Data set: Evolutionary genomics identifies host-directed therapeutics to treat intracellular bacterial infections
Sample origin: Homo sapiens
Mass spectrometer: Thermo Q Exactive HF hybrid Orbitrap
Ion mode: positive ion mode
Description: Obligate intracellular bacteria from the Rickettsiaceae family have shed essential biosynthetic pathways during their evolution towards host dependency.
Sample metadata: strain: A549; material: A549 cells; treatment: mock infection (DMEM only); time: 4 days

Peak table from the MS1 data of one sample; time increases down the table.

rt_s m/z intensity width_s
650 638.656 1.1e6 19
650 861.807 9.4e5 7
650 927.712 8.0e5 2
650 587.540 7.4e5 9
650 1036.927 5.1e6 9
650 932.771 4.5e6 6
650 957.789 3.9e6 8
650 889.761 1.4e6 4
650 652.672 8.1e5 15
650 584.526 1.1e6 12
650 946.824 1.0e6 7
651 238.204 1.0e6 9
651 238.455 7.9e5 8
651 913.763 7.2e6 5
651 966.888 5.7e6 5
651 1022.912 5.3e6 9
651 964.874 1.6e6 3
651 227.198 1.6e6 5
651 919.772 1.1e6 7
651 220.694 1.1e6 5
651 227.449 1.0e6 6
651 589.556 9.7e5 6
651 866.768 7.8e5 6
652 887.747 6.4e6 5
652 537.523 5.0e6 5
652 1048.928 2.6e6 6
652 609.525 1.9e6 6
652 983.804 1.5e6 8
652 770.681 1.3e6 4
652 891.776 1.2e6 3
652 892.781 1.2e6 3
652 1000.916 9.4e5 8
652 752.565 9.1e5 17
652 1080.894 8.8e5 5
652 929.739 8.5e5 6
652 1016.864 8.5e5 5
652 992.902 7.3e6 6
652 563.540 6.1e6 5
652 1062.941 2.4e6 8
652 923.821 1.9e6 6
652 1054.878 1.6e6 13
652 1018.918 1.6e6 6
652 939.777 1.6e6 5
652 938.853 1.4e6 3
652 962.847 1.3e6 7
652 227.204 9.6e5 5
653 865.761 1.2e6 4
653 1012.861 7.4e5 9
653 856.780 7.2e6 5
653 1024.921 2.1e6 10
653 915.771 1.7e6 5
653 949.835 1.6e6 6
653 794.760 1.5e6 5
653 1056.884 1.1e6 9
653 599.504 9.6e5 3
653 664.587 9.0e5 13
654 1088.957 9.4e5 3
654 566.570 7.4e5 4
655 894.848 2.9e6 4
655 878.281 2.4e6 3
655 852.196 1.0e6 2
655 258.098 7.9e5 5
655 907.848 6.0e6 7
655 242.121 1.1e6 6
655 625.519 9.6e5 6
656 937.890 1.9e6 7
656 821.780 1.8e6 7
656 301.797 6.3e6 4
656 875.310 1.9e6 9
656 852.744 1.5e6 4
657 855.741 7.7e6 8
657 897.732 2.4e6 9
657 349.205 1.4e6 13
657 551.503 6.4e6 6
657 963.904 3.7e6 8
657 893.828 2.6e6 6
657 876.385 1.2e6 4
657 236.722 1.1e6 6
657 236.716 1.1e6 7
658 225.700 8.2e6 8
658 301.788 6.1e6 4
658 225.951 5.0e6 9
658 876.327 3.7e6 5
658 960.954 1.4e6 5
658 576.507 1.4e6 8
658 225.707 7.0e6 8
658 945.855 4.1e6 7
658 820.776 2.3e6 12
658 879.284 1.9e6 5
658 228.105 1.7e6 9
658 850.330 1.5e6 3
658 341.244 1.5e6 9
659 225.958 4.7e6 8
659 300.145 2.4e6 8
659 902.320 2.2e6 4
659 304.175 1.6e6 9
659 898.735 1.5e6 9
659 948.837 1.3e6 5
659 849.772 1.2e6 4
659 967.852 4.5e6 9
659 605.548 2.4e6 9
659 846.793 2.0e6 15
659 924.751 1.6e6 7
659 355.288 7.5e5 7
660 944.848 8.6e6 7
660 1326.277 5.8e6 5
660 897.812 1.9e6 9
660 1333.323 1.6e6 3
660 611.542 1.0e6 6
660 1319.236 7.1e6 4
660 960.840 4.9e6 7
660 537.536 1.4e6 5
660 1300.264 1.3e6 3
660 232.462 1.1e6 12
661 966.848 5.3e6 10
661 668.635 3.1e6 4
661 923.747 2.0e6 8
661 902.335 1.6e6 3
661 258.098 1.2e6 6
661 242.121 1.2e6 3
661 392.228 4.4e6 185
661 575.504 3.4e6 15
661 1293.218 3.1e6 5
661 889.762 1.6e6 3
661 631.567 1.5e6 6
661 1345.248 1.3e6 2
661 1037.931 9.2e5 9
662 896.810 2.9e6 10
662 968.901 1.5e6 6
662 694.650 1.4e6 3
662 876.312 8.7e5 3
662 980.902 1.9e6 3
662 903.306 1.8e6 3
662 904.357 7.6e5 3
662 859.796 7.6e6 20
662 934.789 4.5e6 7
662 922.823 3.8e6 7
662 838.785 3.1e6 5
662 459.354 1.9e6 19
662 629.551 1.4e6 8
662 822.713 1.2e6 4
662 549.508 8.0e5 3
662 949.844 7.9e5 7
662 925.751 7.7e5 2
663 902.310 8.2e5 4
663 942.887 8.1e5 3
663 523.472 1.0e6 6
663 224.176 1.0e6 46
664 992.862 2.8e6 8
664 232.204 2.1e6 10
664 232.455 1.4e6 10
664 870.794 7.7e5 4
665 1056.895 2.4e6 11
665 873.811 1.8e6 10
665 232.211 1.5e6 12
665 949.762 1.3e6 8
665 601.520 1.1e6 7
665 1013.874 9.3e5 7
665 986.855 2.3e6 9
665 933.788 7.7e6 9
665 1030.880 6.5e6 10
665 549.488 3.6e6 8
665 791.750 2.8e6 8
665 509.493 2.8e6 6
665 814.734 2.2e6 7
665 852.837 1.6e6 5
665 975.776 8.5e5 10
666 872.807 3.1e6 8
666 424.363 1.0e6 3
666 866.854 1.8e6 5
666 1020.933 1.2e6 4
666 787.714 7.8e5 4
667 878.854 8.4e6 8
667 892.870 7.8e6 8
667 1025.931 4.9e6 10
667 535.509 1.0e7 8
667 561.525 8.0e6 8
667 817.765 4.1e6 8
667 538.527 3.2e6 7
667 550.492 1.4e6 7
667 867.813 1.1e6 9
667 815.737 7.3e5 8
668 905.874 8.3e6 8
668 919.889 8.1e6 8
668 238.708 1.2e6 10
668 1012.871 1.0e6 9
668 1024.927 6.5e6 11
668 1011.914 1.3e6 14
668 1082.910 1.0e6 8
668 238.959 9.1e5 9
668 238.715 8.4e5 10
668 976.782 7.9e5 7
669 537.524 8.0e6 7
669 1038.943 7.4e6 11
669 813.731 3.5e6 9
669 898.823 2.5e6 14
669 590.559 1.9e6 8
669 1018.880 1.4e6 6
669 839.747 6.3e6 10
669 944.902 6.0e6 9
